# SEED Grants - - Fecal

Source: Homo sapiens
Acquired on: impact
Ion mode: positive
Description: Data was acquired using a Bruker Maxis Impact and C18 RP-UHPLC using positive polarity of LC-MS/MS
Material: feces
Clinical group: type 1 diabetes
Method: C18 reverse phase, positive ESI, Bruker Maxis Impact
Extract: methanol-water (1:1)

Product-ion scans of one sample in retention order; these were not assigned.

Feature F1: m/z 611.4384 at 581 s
90.9794	4
135.0026	4
158.9668	8
216.9273	5
226.9545	6
307.3154	4
337.1089	4
423.3671	7
607.9194	7
608.1777	22
608.4244	16
608.6718	13
611.4355	100

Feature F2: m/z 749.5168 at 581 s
226.9545	3
447.2992	3
679.4739	3
725.5125	24
725.8441	23
726.1793	22
726.5115	7
726.8562	3
730.4878	9
730.7294	10
730.9868	8
731.2455	4
731.4904	3
737.8828	3
746.4608	3
746.5125	4
746.8848	6
747.0798	4
747.1545	3
747.3015	4
747.4289	4
747.4691	5
747.5229	9
747.7715	3
747.9255	6
749.5189	100

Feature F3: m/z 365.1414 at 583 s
90.9766	44
105.0335	4
158.9660	28
161.0185	4
226.9553	12
243.0993	9
363.2260	3
365.1416	100

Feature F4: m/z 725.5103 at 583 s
99.0807	2
226.9542	3
351.2320	2
371.2470	2
389.2628	2
409.2730	3
438.3011	2
496.3365	3
612.4387	2
679.4758	2
690.4775	2
690.9771	3
691.4814	2
701.1415	2
708.4490	2
708.7194	2
708.9754	3
721.9993	2
722.1458	3
722.4998	8
722.5670	2
722.8304	3
722.9862	2
723.1663	3
723.4798	4
723.5583	3
723.8231	3
725.5096	100

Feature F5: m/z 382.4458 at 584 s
381.1381	4
382.4464	100

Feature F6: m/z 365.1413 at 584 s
90.9774	57
158.9659	35
161.0209	5
163.0780	3
226.9564	13
243.1041	9
365.1422	100

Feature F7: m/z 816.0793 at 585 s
389.2556	1
447.3043	1
505.3446	1
563.3893	1
621.4307	1
786.5533	2
787.0547	1
814.5579	2
816.0773	100

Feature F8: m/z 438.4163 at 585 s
135.1185	2
436.3980	5
438.4167	100

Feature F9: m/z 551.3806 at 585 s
142.9409	19
160.9502	1
337.1044	1
338.1086	2
389.2581	2
505.3492	1
548.3683	2
549.3544	2
551.3790	100

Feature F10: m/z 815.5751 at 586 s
117.0913	1
175.1351	1
389.2555	1
447.2983	1
505.3409	1
563.3821	1
621.4231	1
679.4685	1
815.5753	100

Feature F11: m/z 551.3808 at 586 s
142.9409	16
160.9526	1
218.9243	1
226.9565	1
337.1082	2
338.1050	1
389.2559	1
438.2977	1
447.3010	2
505.3406	1
548.3978	1
549.4955	1
551.3799	100

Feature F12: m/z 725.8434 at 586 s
388.8554	2
409.2753	3
409.7774	3
430.8529	2
438.2917	3
467.8255	2
496.3389	3
496.8420	2
505.3447	2
621.4313	2
690.4878	3
690.9776	6
701.1315	2
707.8143	2
708.4741	5
708.7204	3
708.9749	2
721.6713	2
722.1594	4
722.4935	10
722.8315	7
723.1650	2
723.4962	4
725.8453	100

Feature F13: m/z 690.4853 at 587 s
158.9613	3
216.9244	8
226.9537	11
337.1134	2
552.5488	29
553.5476	11
625.4243	2
671.9490	2
672.4467	2
686.9574	4
687.2078	3
687.4536	7
688.4636	2
690.4836	100

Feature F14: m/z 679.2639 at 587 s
90.9801	2
142.9388	2
158.9672	3
226.9553	5
337.1091	56
338.1117	10
339.1166	2
365.1421	100
366.1435	27
367.1474	2
641.4671	2
661.6819	2
675.6926	4
676.1200	2
676.4618	4
676.9647	2
677.3839	3
677.4575	6
677.6016	2

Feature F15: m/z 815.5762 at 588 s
117.0926	1
389.2560	1
447.2994	1
505.3425	1
563.3842	1
621.4285	1
679.4695	1
815.5756	100

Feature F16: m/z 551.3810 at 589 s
117.0897	1
142.9399	8
447.2953	1
505.3435	1
551.3806	100

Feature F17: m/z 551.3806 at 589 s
142.9411	7
144.9386	1
447.3018	1
467.3230	1
505.3466	1
551.3809	100

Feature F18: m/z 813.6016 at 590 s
99.0821	21
115.0775	19
117.0913	72
157.1088	26
157.1227	29
175.1354	48
186.1268	48
215.1500	22
233.1786	30
331.2135	23
371.2448	17
389.2585	76
447.3010	97
448.3024	19
503.3264	16
505.3415	94
506.3458	24
563.3852	74
564.3891	26
621.4286	100
622.4328	28
679.4716	77
680.4724	31
737.5154	67
738.5145	21
795.5569	45
796.5576	20
811.5466	15

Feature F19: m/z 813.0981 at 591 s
99.0808	16
115.0766	16
117.0923	63
157.1061	34
157.1243	25
175.1358	55
186.1270	29
215.1483	22
233.1788	28
313.2037	23
331.2129	25
389.2575	72
390.2596	17
447.3010	88
448.3047	33
505.3423	100
563.3869	77
564.3898	32
621.4273	82
622.4320	31
679.4709	70
680.4764	39
737.5156	71
738.5204	22
795.5513	49
796.5668	18

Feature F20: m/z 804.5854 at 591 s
115.0750	3
117.0924	10
157.1050	5
157.1249	4
175.1352	10
186.1269	7
233.1793	6
313.2054	5
331.2149	6
371.2470	3
389.2570	14
390.2638	3
445.2837	3
447.2995	15
448.3052	3
505.3443	14
561.3642	3
563.3854	10
564.3885	4
619.4169	3
621.4299	12
622.4337	4
679.4734	10
680.4771	4
737.5123	9
738.5185	5
795.5546	9
796.5534	4
800.5541	16
801.0547	43
801.5568	27
802.0582	10
802.5621	5
802.9031	100
803.0544	3
804.5734	4

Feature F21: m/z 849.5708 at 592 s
803.2372	2
814.5723	2
815.0729	3
815.4288	2
815.5762	100
816.0779	94
816.4657	1
816.5804	52
817.0817	21
817.5846	4
818.0818	2
845.6038	2
846.0984	1

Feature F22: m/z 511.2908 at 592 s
142.9402	100
144.9359	7
158.9670	8
160.9492	5
337.1059	7
508.5909	78
509.5939	28

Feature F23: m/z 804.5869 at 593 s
99.0828	2
115.0769	4
117.0923	7
157.1070	3
157.1255	4
175.1358	9
186.1270	4
226.9540	3
233.1779	5
331.2128	3
371.2463	2
389.2566	11
390.2607	2
447.3000	12
448.3056	4
505.3423	8
563.3852	11
564.3914	2
621.4276	12
622.4310	3
671.4722	2
679.4753	8
680.4805	3
737.5118	8
738.5247	3
795.5585	6
800.5493	23
800.8771	2
801.0551	72
801.5545	43
802.0594	18
802.5530	7
802.9032	100
803.0366	3
803.0738	3
804.5776	5

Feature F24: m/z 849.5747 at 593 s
232.9112	1
802.9111	1
803.2382	2
803.5652	2
814.5623	4
815.0639	3
815.3701	1
815.5757	100
815.9376	1
816.0771	93
816.5799	56
817.0803	22
817.5816	5
818.0802	2
845.5981	6
846.1046	5
846.6028	2
847.5682	1

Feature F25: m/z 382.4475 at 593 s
381.1322	4
382.4468	100

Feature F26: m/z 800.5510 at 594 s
87.0462	1
99.0809	1
115.0774	2
117.0930	4
157.1073	2
175.1355	3
186.1282	1
226.9556	2
233.1763	2
313.2046	2
331.2131	2
371.2451	1
389.2581	4
390.2587	1
409.2711	2
447.2963	4
448.3007	2
467.3221	2
496.3445	1
505.3409	4
563.3880	3
564.3877	1
583.4039	1
621.4298	4
679.4759	5
680.4762	2
737.5121	4
795.5595	2
796.5591	1
797.5677	2
797.8924	1
800.5516	100

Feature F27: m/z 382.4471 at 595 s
107.9685	5
382.4463	100

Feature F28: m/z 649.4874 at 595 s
142.9407	3
158.9662	3
164.9221	17
226.9531	3
232.9098	6
330.8960	1
337.0083	2
337.1096	100
338.1131	17
339.1163	2
355.2886	1
407.2578	5
408.2681	1
421.2766	3
508.5178	1
509.4592	2
562.4529	6
563.4548	3
631.4867	2
632.4825	1
646.4590	2
646.6753	1
647.4587	3
647.9636	1
649.4866	60

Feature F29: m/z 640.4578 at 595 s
158.9709	3
164.9224	5
226.9567	4
322.8730	2
325.2057	4
337.1069	4
338.1114	2
390.8535	3
411.3733	2
636.9417	3
637.1987	7
637.4486	6
637.7004	6
638.4092	2
638.4532	4
638.7680	2
638.8257	2
638.9241	4
640.4570	100

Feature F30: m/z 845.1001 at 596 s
117.0913	1
447.3033	1
505.3455	1
563.3784	1
621.4344	1
679.4659	2
737.5087	1
803.2379	1
803.5651	1
814.5599	1
815.5751	9
816.0783	7
816.5723	3
817.0806	1
841.5931	3
841.9342	4
842.2682	3
842.5981	3
842.9504	1
843.5883	3
845.0988	100

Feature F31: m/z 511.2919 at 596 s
90.9796	5
142.9404	100
158.9648	7
508.4711	7
508.5914	70
509.5932	42

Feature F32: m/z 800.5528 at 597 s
115.0761	1
117.0923	4
175.1316	1
186.1272	2
226.9532	3
233.1773	1
313.2033	2
331.2142	1
380.2597	1
389.2541	3
409.2697	1
438.2924	3
438.8032	1
447.2993	3
467.3159	2
467.8150	2
496.8414	2
505.3360	2
563.3862	2
621.4308	2
679.4724	3
737.5113	2
795.5446	2
796.5480	2
797.1710	2
797.5615	2
797.9798	1
800.5530	100

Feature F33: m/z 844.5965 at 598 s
117.0914	1
157.1057	1
175.1350	1
389.2548	1
447.2988	1
505.3406	1
563.3839	1
621.4268	1
679.4687	1
737.5144	1
795.5590	1
815.5779	1
816.0745	1
841.5989	2
841.9344	2
842.2670	2
842.6001	1
844.5964	100

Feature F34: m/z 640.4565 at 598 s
129.9921	3
158.9669	4
164.9245	8
226.9566	9
325.2047	4
337.1107	5
388.8514	4
573.1945	3
636.9368	6
637.0963	3
637.2013	10
637.4487	14
637.9604	6
638.4512	7
640.4560	100

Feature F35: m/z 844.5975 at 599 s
117.0925	1
175.1345	1
186.1258	1
389.2577	1
447.2986	1
505.3438	1
563.3845	1
621.4269	1
679.4648	1
841.5977	1
841.9274	1
842.2701	1
842.6038	1
844.5960	100

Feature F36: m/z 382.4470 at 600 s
381.1390	5
382.4462	100

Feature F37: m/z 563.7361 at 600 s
90.9779	25
117.0928	20
157.1065	6
158.9653	61
175.1345	12
226.9545	100
233.1767	9
255.1600	8
282.2878	6
313.2039	14
337.1084	6
342.2220	7
351.2310	7
351.7318	7
371.2418	8
380.2564	18
387.2383	6
389.2571	27
390.2610	7
409.2711	27
409.7776	11
429.2887	12
438.2955	21
438.7968	9
445.2821	6
447.2965	42
448.2976	7
467.3199	18
467.8136	9
496.3314	10
505.3507	13
516.3506	8
525.3531	8
545.3619	6
554.3812	10
561.4177	45

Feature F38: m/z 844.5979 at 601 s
389.2580	1
447.3003	1
505.3419	1
563.3870	1
621.4299	1
679.4704	1
737.5175	1
841.9340	1
844.5980	100

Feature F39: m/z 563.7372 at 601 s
90.9774	19
117.0915	7
157.1263	7
158.9656	65
175.1354	10
186.1249	12
226.9546	100
233.1799	10
255.1625	7
313.2029	13
331.2131	11
351.2296	16
351.7375	6
371.2448	11
380.2552	22
380.7576	13
381.2612	6
389.2568	40
390.2620	7
400.2649	7
409.2753	23
409.7731	10
429.2922	11
437.7950	6
438.2957	21
438.7955	8
447.3038	35
448.3010	8
467.3198	12
467.8131	9
496.3384	14
505.3426	16
506.3567	6
525.3610	8
561.0446	7
561.4147	23

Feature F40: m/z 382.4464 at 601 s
90.9765	5
107.9672	5
382.4473	100
